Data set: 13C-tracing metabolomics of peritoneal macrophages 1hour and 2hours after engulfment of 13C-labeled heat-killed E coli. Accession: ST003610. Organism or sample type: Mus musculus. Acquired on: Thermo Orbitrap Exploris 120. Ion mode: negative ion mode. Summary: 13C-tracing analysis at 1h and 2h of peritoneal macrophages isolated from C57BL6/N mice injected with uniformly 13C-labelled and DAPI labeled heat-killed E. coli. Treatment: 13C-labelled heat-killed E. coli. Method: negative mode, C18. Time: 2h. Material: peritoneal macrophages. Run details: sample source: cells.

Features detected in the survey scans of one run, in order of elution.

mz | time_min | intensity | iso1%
318.832 | 3.76 | 7.2e4 | -
558.757 | 3.77 | 3.3e5 | 38
454.787 | 3.77 | 2.9e5 | 34
500.779 | 3.77 | 2.6e5 | 31
236.817 | 3.77 | 2.2e5 | -
158.993 | 3.77 | 2.1e5 | -
478.786 | 3.77 | 2.1e5 | -
420.972 | 3.77 | 1.8e5 | 21
156.997 | 3.77 | 1.7e5 | -
103.004 | 3.77 | 1.4e5 | -
154.919 | 3.77 | 1.2e5 | -
442.809 | 3.77 | 1.1e5 | -
174.954 | 3.77 | 1.1e5 | -
458.779 | 3.77 | 1.0e5 | -
196.885 | 3.77 | 9.9e4 | -
262.909 | 3.77 | 9.8e4 | -
232.825 | 3.77 | 8.6e4 | -
536.756 | 3.77 | 8.2e4 | -
422.802 | 3.77 | 8.1e4 | -
340.833 | 3.77 | 7.9e4 | -
213.150 | 3.77 | 7.2e4 | -
418.810 | 3.77 | 3.7e5 | 37
96.976 | 3.77 | 3.0e5 | -
358.844 | 3.77 | 2.5e5 | 28
279.870 | 3.77 | 2.2e5 | -
235.820 | 3.77 | 1.9e5 | -
440.813 | 3.77 | 1.6e5 | -
616.729 | 3.77 | 1.1e5 | 49
378.795 | 3.77 | 1.0e5 | -
322.876 | 3.77 | 9.8e4 | -
99.972 | 3.77 | 8.8e4 | -
614.733 | 3.77 | 7.8e4 | -
143.108 | 3.77 | 7.7e4 | -
580.753 | 3.77 | 7.5e4 | -
182.937 | 3.77 | 7.0e4 | -
596.723 | 3.77 | 6.9e4 | -
481.247 | 3.77 | 6.8e4 | -
114.936 | 3.77 | 3.5e5 | -
274.880 | 3.77 | 2.1e5 | -
116.934 | 3.77 | 1.8e5 | -
280.785 | 3.77 | 1.5e5 | -
573.103 | 3.77 | 1.4e5 | -
181.940 | 3.77 | 1.1e5 | -
534.761 | 3.77 | 1.1e5 | -
158.892 | 3.77 | 1.0e5 | -
298.879 | 3.77 | 9.3e4 | -
277.785 | 3.77 | 9.2e4 | -
274.786 | 3.77 | 8.8e4 | -
158.925 | 3.77 | 8.3e4 | -
144.977 | 3.77 | 7.2e4 | -
157.123 | 3.78 | 4.0e5 | 11
392.824 | 3.78 | 4.0e5 | 30
318.885 | 3.78 | 3.6e5 | 20
436.821 | 3.78 | 3.0e5 | 32
416.814 | 3.78 | 2.1e5 | 30
390.829 | 3.78 | 2.1e5 | 30
575.104 | 3.78 | 1.9e5 | 35
552.771 | 3.78 | 1.9e5 | 33
172.958 | 3.78 | 1.8e5 | -
572.104 | 3.78 | 1.1e5 | -
569.105 | 3.78 | 1.0e5 | -
164.889 | 3.78 | 8.8e4 | -
300.874 | 3.78 | 7.6e4 | -
282.787 | 3.78 | 6.8e4 | -
315.254 | 3.78 | 3.4e5 | -
292.900 | 3.78 | 2.2e5 | -
179.945 | 3.78 | 1.7e5 | -
180.860 | 3.78 | 1.6e5 | -
256.922 | 3.78 | 1.4e5 | -
532.764 | 3.78 | 1.2e5 | -
260.914 | 3.78 | 1.1e5 | -
472.798 | 3.78 | 1.0e5 | -
574.104 | 3.78 | 1.0e5 | -
161.890 | 3.78 | 8.4e4 | -
571.103 | 3.78 | 7.8e4 | -
294.896 | 3.78 | 7.6e4 | -
179.860 | 3.78 | 7.5e4 | -
236.916 | 3.79 | 6.0e5 | -
238.912 | 3.79 | 5.7e5 | -
176.949 | 3.79 | 5.0e5 | -
290.903 | 3.79 | 3.2e5 | -
171.139 | 3.79 | 2.5e5 | -
356.848 | 3.79 | 2.3e5 | 29
240.908 | 3.79 | 2.2e5 | -
88.988 | 3.79 | 2.2e5 | -
378.852 | 3.79 | 1.8e5 | 31
161.894 | 3.79 | 1.8e5 | -
316.890 | 3.79 | 1.7e5 | -
376.856 | 3.79 | 1.1e5 | -
174.861 | 3.79 | 9.6e4 | -
204.904 | 3.79 | 8.0e4 | -
254.927 | 3.79 | 7.9e4 | -
154.947 | 3.79 | 7.4e4 | -
334.798 | 3.79 | 5.6e5 | 6
197.808 | 3.79 | 5.4e5 | -
339.796 | 3.79 | 4.7e5 | -
195.811 | 3.79 | 4.5e5 | -
258.918 | 3.79 | 2.6e5 | -
199.805 | 3.79 | 2.4e5 | -
158.893 | 3.79 | 1.8e5 | -
550.775 | 3.79 | 1.4e5 | -
177.860 | 3.79 | 1.1e5 | -
239.911 | 3.79 | 9.5e4 | -
237.916 | 3.79 | 9.2e4 | -
335.797 | 3.79 | 9.0e4 | -
355.852 | 3.79 | 8.8e4 | -
212.926 | 3.79 | 8.5e4 | -
310.855 | 3.79 | 8.5e4 | -
309.856 | 3.79 | 8.0e4 | -
201.802 | 3.79 | 7.5e4 | -
255.822 | 3.80 | 1.3e5 | -
257.819 | 3.80 | 1.2e5 | -
159.894 | 3.80 | 2.8e5 | -
312.856 | 3.80 | 1.3e5 | -
228.991 | 3.80 | 1.3e5 | -
98.967 | 3.80 | 1.1e5 | -
269.212 | 3.80 | 8.9e4 | -
185.155 | 3.80 | 8.6e4 | -
372.862 | 3.81 | 8.1e4 | -
217.003 | 3.81 | 7.8e4 | -
164.896 | 3.81 | 1.8e5 | -
143.916 | 3.81 | 1.3e5 | -
96.970 | 3.82 | 6.0e5 | -
126.965 | 3.82 | 5.0e5 | -
354.852 | 3.82 | 3.2e5 | -
191.020 | 3.82 | 8.8e4 | -
199.170 | 3.82 | 1.3e5 | -
352.856 | 3.83 | 2.1e5 | 22
78.959 | 3.83 | 1.4e5 | -
94.981 | 3.83 | 4.5e5 | -
154.928 | 3.83 | 6.9e4 | -
137.892 | 3.84 | 6.0e5 | -
96.970 | 3.84 | 5.6e5 | -
161.100 | 3.84 | 2.5e5 | -
150.890 | 3.84 | 2.1e5 | -
292.837 | 3.84 | 9.4e4 | -
632.173 | 3.84 | 8.4e4 | -
217.854 | 3.84 | 3.7e5 | -
196.895 | 3.85 | 1.7e5 | -
218.852 | 3.85 | 8.6e4 | -
316.779 | 3.85 | 7.8e4 | -
213.186 | 3.85 | 6.9e4 | -
132.923 | 3.85 | 1.4e5 | -
466.883 | 3.85 | 7.8e4 | -
65.015 | 3.86 | 3.4e5 | -
256.902 | 3.86 | 1.3e5 | -
214.859 | 3.86 | 1.7e5 | -
176.936 | 3.86 | 1.5e5 | -
120.032 | 3.86 | 3.2e5 | -
176.895 | 3.87 | 7.7e4 | -
120.032 | 3.88 | 3.1e5 | -
106.041 | 3.88 | 1.0e5 | -
176.884 | 3.89 | 7.8e4 | -
192.911 | 3.89 | 2.3e5 | -
158.893 | 3.89 | 1.2e5 | -
78.919 | 3.90 | 4.1e5 | -
120.032 | 3.90 | 2.8e5 | -
137.892 | 3.91 | 3.8e5 | -
161.100 | 3.91 | 2.0e5 | -
256.846 | 3.91 | 3.2e5 | -
257.846 | 3.91 | 7.7e4 | -
120.032 | 3.92 | 3.0e5 | -
74.962 | 3.93 | 6.9e4 | -
192.911 | 3.93 | 2.4e5 | -
103.040 | 3.93 | 2.3e5 | -
273.883 | 3.93 | 1.2e5 | -
196.869 | 3.93 | 7.7e4 | -
94.925 | 3.94 | 2.2e5 | -
339.003 | 3.94 | 1.7e5 | 21
196.910 | 3.94 | 7.8e4 | -
99.007 | 3.94 | 2.0e5 | -
80.917 | 3.95 | 4.0e5 | -
158.893 | 3.95 | 1.5e5 | -
222.937 | 3.95 | 1.0e5 | -
119.947 | 3.95 | 7.0e4 | -
272.883 | 3.95 | 6.4e5 | -
116.972 | 3.95 | 2.7e5 | -
156.895 | 3.95 | 2.5e5 | -
127.001 | 3.96 | 6.4e5 | 4
112.986 | 3.97 | 3.4e5 | -
159.894 | 3.97 | 2.8e5 | -
118.970 | 3.97 | 9.6e4 | -
286.974 | 3.97 | 6.9e4 | -
99.006 | 3.97 | 2.6e5 | -
84.991 | 3.97 | 9.7e4 | -
158.893 | 3.98 | 1.6e5 | -
246.981 | 3.98 | 1.0e5 | -
204.971 | 3.98 | 1.1e5 | -
156.895 | 3.99 | 2.6e5 | -
192.911 | 3.99 | 2.6e5 | -
181.009 | 3.99 | 8.4e4 | -
78.919 | 4.01 | 3.9e5 | -
164.896 | 4.01 | 1.9e5 | -
220.914 | 4.01 | 1.0e5 | -
204.971 | 4.02 | 9.8e4 | -
120.032 | 4.02 | 2.9e5 | -
114.934 | 4.04 | 2.8e5 | -
164.896 | 4.04 | 2.1e5 | -
118.927 | 4.04 | 1.7e5 | -
156.895 | 4.04 | 3.0e5 | -
120.032 | 4.05 | 2.9e5 | -
96.970 | 4.05 | 2.6e5 | -
103.040 | 4.06 | 2.4e5 | -
164.896 | 4.06 | 2.3e5 | -
103.040 | 4.08 | 2.3e5 | -
120.032 | 4.09 | 3.0e5 | -
164.895 | 4.09 | 2.1e5 | -
94.981 | 4.09 | 1.9e5 | -
126.965 | 4.10 | 4.7e5 | -
78.919 | 4.10 | 3.7e5 | -
96.970 | 4.10 | 2.3e5 | -
101.024 | 4.12 | 1.4e5 | -
106.041 | 4.13 | 1.2e5 | -
127.001 | 4.14 | 4.8e5 | -
80.917 | 4.14 | 4.1e5 | -
96.970 | 4.14 | 2.0e5 | -
94.981 | 4.14 | 1.8e5 | -
136.892 | 4.16 | 5.5e5 | -
127.001 | 4.16 | 4.4e5 | -
96.970 | 4.16 | 2.0e5 | -
94.981 | 4.17 | 2.0e5 | -
120.032 | 4.17 | 3.1e5 | -
160.893 | 4.18 | 4.3e5 | -
192.911 | 4.18 | 1.7e5 | -
114.934 | 4.19 | 2.4e5 | -
127.001 | 4.21 | 4.3e5 | -
78.919 | 4.21 | 4.0e5 | -
136.892 | 4.22 | 4.8e5 | -
159.894 | 4.22 | 4.2e5 | -
156.895 | 4.22 | 3.6e5 | -
121.030 | 4.23 | 7.2e4 | -
161.894 | 4.24 | 2.5e5 | -
78.919 | 4.25 | 3.8e5 | -
156.895 | 4.25 | 3.7e5 | -
127.001 | 4.26 | 4.2e5 | -
96.960 | 4.26 | 8.6e4 | -
234.872 | 4.26 | 2.8e5 | -
159.894 | 4.27 | 4.0e5 | -
161.894 | 4.27 | 2.7e5 | -
158.893 | 4.27 | 2.5e5 | -
162.893 | 4.27 | 6.6e5 | -
126.965 | 4.27 | 4.5e5 | -
89.024 | 4.27 | 1.3e5 | -
121.030 | 4.30 | 7.0e4 | -
68.014 | 4.31 | 1.4e5 | -
78.919 | 4.31 | 3.9e5 | -
96.970 | 4.32 | 1.6e5 | -
162.893 | 4.32 | 6.4e5 | -
158.893 | 4.32 | 2.4e5 | -
141.017 | 4.33 | 5.9e5 | -
94.981 | 4.33 | 1.8e5 | -
160.893 | 4.33 | 4.2e5 | -
136.892 | 4.34 | 3.8e5 | -
96.960 | 4.34 | 8.1e4 | -
159.894 | 4.35 | 4.3e5 | -
89.024 | 4.35 | 1.2e5 | -
136.892 | 4.36 | 3.5e5 | -
109.041 | 4.36 | 9.4e4 | -
126.965 | 4.36 | 4.6e5 | -
127.001 | 4.36 | 4.0e5 | -
96.970 | 4.36 | 1.5e5 | -
78.919 | 4.37 | 3.3e5 | -
141.017 | 4.38 | 5.8e5 | -
161.894 | 4.38 | 2.7e5 | -
94.981 | 4.38 | 1.7e5 | -
127.001 | 4.41 | 3.9e5 | -
141.017 | 4.41 | 5.5e5 | -
83.025 | 4.41 | 3.4e5 | -
68.014 | 4.41 | 1.6e5 | -
98.025 | 4.41 | 7.6e4 | -
136.892 | 4.41 | 3.5e5 | -
120.032 | 4.41 | 3.1e5 | -
80.917 | 4.42 | 4.1e5 | -
160.893 | 4.43 | 4.8e5 | -
159.894 | 4.43 | 4.3e5 | -
127.001 | 4.43 | 3.9e5 | -
156.895 | 4.43 | 3.8e5 | -
164.896 | 4.43 | 2.8e5 | -
158.893 | 4.43 | 2.6e5 | -
161.894 | 4.44 | 2.6e5 | -
162.893 | 4.45 | 6.4e5 | -
112.986 | 4.45 | 3.9e5 | -
136.892 | 4.45 | 3.7e5 | -
94.981 | 4.45 | 1.7e5 | -
192.911 | 4.45 | 1.3e5 | -
118.927 | 4.45 | 1.0e5 | -
109.041 | 4.45 | 7.9e4 | -
126.965 | 4.46 | 4.4e5 | -
78.919 | 4.46 | 4.0e5 | -
117.929 | 4.47 | 3.9e5 | -
89.024 | 4.47 | 1.2e5 | -
98.025 | 4.47 | 7.6e4 | -
141.017 | 4.48 | 5.4e5 | -
166.994 | 4.49 | 1.0e5 | -
192.911 | 4.49 | 1.3e5 | -
126.965 | 4.50 | 4.5e5 | -
161.894 | 4.50 | 2.6e5 | -
160.893 | 4.51 | 4.4e5 | -
159.894 | 4.52 | 3.9e5 | -
127.001 | 4.52 | 3.7e5 | -
161.894 | 4.52 | 2.6e5 | -
141.017 | 4.52 | 5.2e5 | -
112.986 | 4.52 | 3.5e5 | -
162.893 | 4.53 | 6.4e5 | -
96.970 | 4.53 | 1.3e5 | -
127.001 | 4.54 | 3.8e5 | -
96.960 | 4.54 | 7.7e4 | -
160.893 | 4.54 | 4.3e5 | -
141.017 | 4.55 | 5.1e5 | -
83.025 | 4.55 | 3.1e5 | -
158.893 | 4.55 | 2.4e5 | -
98.025 | 4.55 | 7.7e4 | -
161.894 | 4.56 | 2.5e5 | -
80.917 | 4.57 | 4.0e5 | -
118.927 | 4.57 | 9.6e4 | -
192.911 | 4.58 | 1.2e5 | -
136.892 | 4.58 | 3.0e5 | -
80.002 | 4.58 | 8.6e4 | -
83.025 | 4.59 | 2.9e5 | -
68.014 | 4.59 | 1.5e5 | -
96.960 | 4.59 | 7.2e4 | -
159.894 | 4.59 | 4.0e5 | -
93.021 | 4.59 | 1.2e5 | -
127.001 | 4.61 | 3.8e5 | -
158.893 | 4.61 | 2.4e5 | -
162.893 | 4.61 | 6.3e5 | -
141.017 | 4.62 | 4.9e5 | -
96.960 | 4.62 | 7.4e4 | -
159.894 | 4.63 | 4.1e5 | -
78.919 | 4.65 | 3.6e5 | -
158.893 | 4.65 | 2.3e5 | -
109.041 | 4.65 | 7.3e4 | -
120.032 | 4.66 | 2.8e5 | -
89.024 | 4.67 | 1.2e5 | -
159.894 | 4.68 | 4.0e5 | -
98.025 | 4.68 | 7.4e4 | -
96.960 | 4.68 | 7.6e4 | -
141.017 | 4.68 | 4.9e5 | -
112.986 | 4.68 | 3.9e5 | -
114.934 | 4.70 | 1.5e5 | -
195.906 | 4.72 | 3.0e5 | -
141.017 | 4.72 | 5.0e5 | -
160.893 | 4.72 | 4.1e5 | -
83.025 | 4.72 | 3.1e5 | -
158.893 | 4.72 | 2.2e5 | -
68.014 | 4.72 | 1.7e5 | -
126.965 | 4.72 | 4.5e5 | -
93.021 | 4.72 | 1.2e5 | -
94.981 | 4.73 | 1.3e5 | -
78.919 | 4.74 | 3.7e5 | -
135.895 | 4.74 | 1.2e5 | -
166.994 | 4.74 | 9.0e4 | -
127.001 | 4.77 | 3.6e5 | -
164.896 | 4.77 | 2.4e5 | -
94.981 | 4.77 | 1.3e5 | -
132.923 | 4.77 | 1.1e5 | -
192.911 | 4.77 | 1.0e5 | -
127.001 | 4.78 | 3.6e5 | -
162.893 | 4.78 | 5.8e5 | -
161.894 | 4.78 | 2.5e5 | -
136.892 | 4.79 | 2.8e5 | -
159.894 | 4.79 | 4.0e5 | -
158.893 | 4.79 | 2.3e5 | -
96.960 | 4.80 | 7.3e4 | -
83.025 | 4.81 | 2.8e5 | -
141.017 | 4.82 | 4.8e5 | -
160.893 | 4.82 | 3.9e5 | -
127.001 | 4.82 | 3.6e5 | -
159.894 | 4.83 | 3.5e5 | -
166.994 | 4.84 | 9.2e4 | -
136.892 | 4.85 | 2.6e5 | -
94.981 | 4.85 | 1.2e5 | -
83.025 | 4.86 | 2.5e5 | -
162.893 | 4.86 | 5.4e5 | -
160.893 | 4.86 | 3.8e5 | -
116.972 | 4.86 | 7.2e4 | -
93.021 | 4.87 | 1.2e5 | -
127.001 | 4.88 | 3.5e5 | -
68.014 | 4.88 | 1.2e5 | -
141.017 | 4.90 | 4.7e5 | -
126.965 | 4.90 | 4.3e5 | -
188.972 | 4.90 | 8.9e4 | -
127.001 | 4.91 | 3.6e5 | -
121.030 | 4.91 | 6.8e4 | -
96.960 | 4.93 | 7.1e4 | -
187.010 | 4.93 | 1.2e5 | -
94.981 | 4.93 | 1.1e5 | -
78.919 | 4.94 | 3.7e5 | -
68.014 | 4.94 | 1.3e5 | -
89.024 | 4.94 | 1.2e5 | -
127.001 | 4.95 | 3.6e5 | -
201.026 | 4.95 | 1.1e5 | -
118.927 | 4.96 | 8.9e4 | -
217.003 | 4.96 | 2.3e5 | -
93.021 | 4.96 | 1.2e5 | -
127.001 | 4.99 | 3.5e5 | -
